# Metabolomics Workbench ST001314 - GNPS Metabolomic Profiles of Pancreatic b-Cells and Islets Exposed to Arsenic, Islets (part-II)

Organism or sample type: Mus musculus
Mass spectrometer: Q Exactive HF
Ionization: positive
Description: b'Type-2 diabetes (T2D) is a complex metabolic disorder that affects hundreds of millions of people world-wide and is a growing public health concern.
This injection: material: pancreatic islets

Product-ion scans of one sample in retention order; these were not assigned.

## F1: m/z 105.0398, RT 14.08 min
mz,intensity
88.0757,100
70.0651,60
60.0444,12
91.0565,7

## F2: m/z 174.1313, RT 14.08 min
mz,intensity
174.1291,100
160.0139,41
98.9594,29
161.0098,18
132.0811,13
160.9608,8
118.0674,7
159.0150,5
142.9494,5
131.9824,5

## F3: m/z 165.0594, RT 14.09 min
mz,intensity
84.9596,100
120.0200,44
106.9636,37
104.9482,36
121.0163,22
102.9701,12
138.0304,10
102.0093,9
70.9802,9
91.9397,9

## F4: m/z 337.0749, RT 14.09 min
mz,intensity
337.0748,100
218.8682,6
173.0960,6
308.8950,4
258.8622,1
220.8821,1
209.1161,1
322.9249,1
222.2735,1
249.1822,1

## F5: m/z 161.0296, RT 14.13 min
mz,intensity
115.0146,100
129.0302,96
127.0346,41
133.0248,14
113.0188,14
147.0408,10
96.9378,10
146.9737,8
147.0153,7
114.9487,6

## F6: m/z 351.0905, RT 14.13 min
mz,intensity
351.0907,100
204.0862,9
263.0573,8
322.9207,5
218.8691,4
90.9768,3
281.0688,3
319.2254,3
84.9601,3
258.8639,2

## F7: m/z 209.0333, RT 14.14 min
mz,intensity
84.9597,100
162.9957,24
102.9702,15
144.9851,7
177.0076,6
98.9865,4
100.9582,4

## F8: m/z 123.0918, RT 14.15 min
mz,intensity
123.0941,100
106.9435,35
108.9592,20
93.9358,8
60.9381,5
94.9439,4
77.9407,4
120.9601,4
59.9301,4
81.0698,3

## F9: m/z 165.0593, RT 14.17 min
mz,intensity
84.9596,100
120.0200,45
104.9482,36
106.9637,36
121.0164,22
102.9702,12
91.9397,10
138.0304,9
102.0094,9
70.9802,8

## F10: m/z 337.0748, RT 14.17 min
mz,intensity
337.0747,100
218.8675,6
308.8941,5
181.0835,2
258.8635,2
276.8735,2
220.8816,2
204.0880,2
322.9263,1
234.8983,1

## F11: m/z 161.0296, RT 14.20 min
mz,intensity
115.0145,100
129.0302,96
127.0345,41
133.0248,14
113.0188,14
96.9376,10
146.9738,9
147.0407,9
147.0151,8
132.9585,6

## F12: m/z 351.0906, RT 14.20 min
mz,intensity
351.0914,100
204.0875,8
218.8694,6
322.9211,4
90.9770,3
319.2224,3
218.1125,2
276.8699,2
319.0817,2
191.0172,2

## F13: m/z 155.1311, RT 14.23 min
mz,intensity
113.0189,100
141.0136,56
108.9591,29
106.9435,28
60.0810,26
127.0342,12
99.0033,10
123.0033,10
122.9749,7
95.0085,6

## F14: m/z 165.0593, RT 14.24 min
mz,intensity
84.9596,100
120.0200,48
106.9637,41
104.9482,39
121.0164,23
102.9702,13
91.9397,11
138.0304,10
102.0094,10
152.9692,10

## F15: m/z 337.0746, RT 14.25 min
mz,intensity
337.0740,100
218.8690,7
308.8902,4
276.8688,2
220.8806,2
258.8596,2
323.1304,1
204.0867,1
84.9588,1
291.1150,1

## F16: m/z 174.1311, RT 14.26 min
mz,intensity
174.1284,100
160.0139,40
98.9593,31
161.0097,19
132.0810,11
160.9608,10
118.0672,7
142.9491,5
159.0153,5
131.9818,4

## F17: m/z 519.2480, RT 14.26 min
mz,intensity
329.1255,100
219.0896,87
175.0635,29
89.0594,25
201.0813,16
363.2067,10
193.0747,10
311.1154,10
247.0839,9
237.1054,9

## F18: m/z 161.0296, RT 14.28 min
mz,intensity
115.0145,100
129.0302,91
127.0345,40
113.0187,13
133.0249,12
96.9376,10
147.0408,9
147.0152,8
146.9738,7
114.9483,6

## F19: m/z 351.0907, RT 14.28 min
mz,intensity
351.0901,100
204.0873,6
322.9219,4
218.8681,3
90.9764,3
220.8829,3
191.0150,2
258.8620,2
84.9597,2
276.8731,1

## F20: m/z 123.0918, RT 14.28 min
mz,intensity
123.0940,100
106.9435,38
108.9591,20
93.9356,8
94.9436,6
60.9384,6
77.9410,5
59.9304,5
81.0699,3
120.9594,3

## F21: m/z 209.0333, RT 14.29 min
mz,intensity
84.9596,100
162.9955,25
102.9702,16
144.9842,7
177.0103,6
100.9582,5
162.9589,5
120.9807,4

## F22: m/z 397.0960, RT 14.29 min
mz,intensity
91.0543,100
297.0643,61
253.0746,41
279.0538,33
397.0953,30
235.0639,14
271.0852,11
131.0379,8
149.0484,7
311.0805,7

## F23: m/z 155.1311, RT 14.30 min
mz,intensity
113.0187,100
141.0135,54
108.9590,28
106.9434,28
60.0809,26
127.0342,11
99.0030,9
123.0031,9
122.9747,7
95.0083,6

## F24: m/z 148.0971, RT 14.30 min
mz,intensity
84.9596,100
102.9701,15
121.0276,9
88.0756,4

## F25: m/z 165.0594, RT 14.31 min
mz,intensity
84.9596,100
120.0199,50
106.9637,42
104.9482,41
121.0163,24
102.9702,13
138.0304,11
91.9396,10
70.9802,10
102.0093,10

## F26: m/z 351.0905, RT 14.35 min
mz,intensity
351.0911,100
204.0878,6
322.9208,4
218.8682,4
90.9765,3
319.2248,3
191.0150,2
85.0259,2
276.8660,2
220.8839,2

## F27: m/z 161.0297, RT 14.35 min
mz,intensity
115.0146,100
129.0302,97
127.0346,41
133.0250,14
113.0189,14
96.9376,10
147.0412,9
147.0155,8
146.9737,7
132.9584,7

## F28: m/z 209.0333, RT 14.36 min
mz,intensity
84.9596,100
162.9959,23
102.9701,15
144.9844,8
177.0110,6
100.9581,4

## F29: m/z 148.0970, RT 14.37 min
mz,intensity
84.9596,100
102.9701,15
121.0276,13
88.0755,5
120.9812,4

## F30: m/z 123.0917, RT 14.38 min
mz,intensity
123.0938,100
106.9435,36
108.9593,21
93.9355,7
60.9382,5
59.9304,4
120.9586,4
77.9407,4
94.9439,3
81.0702,3
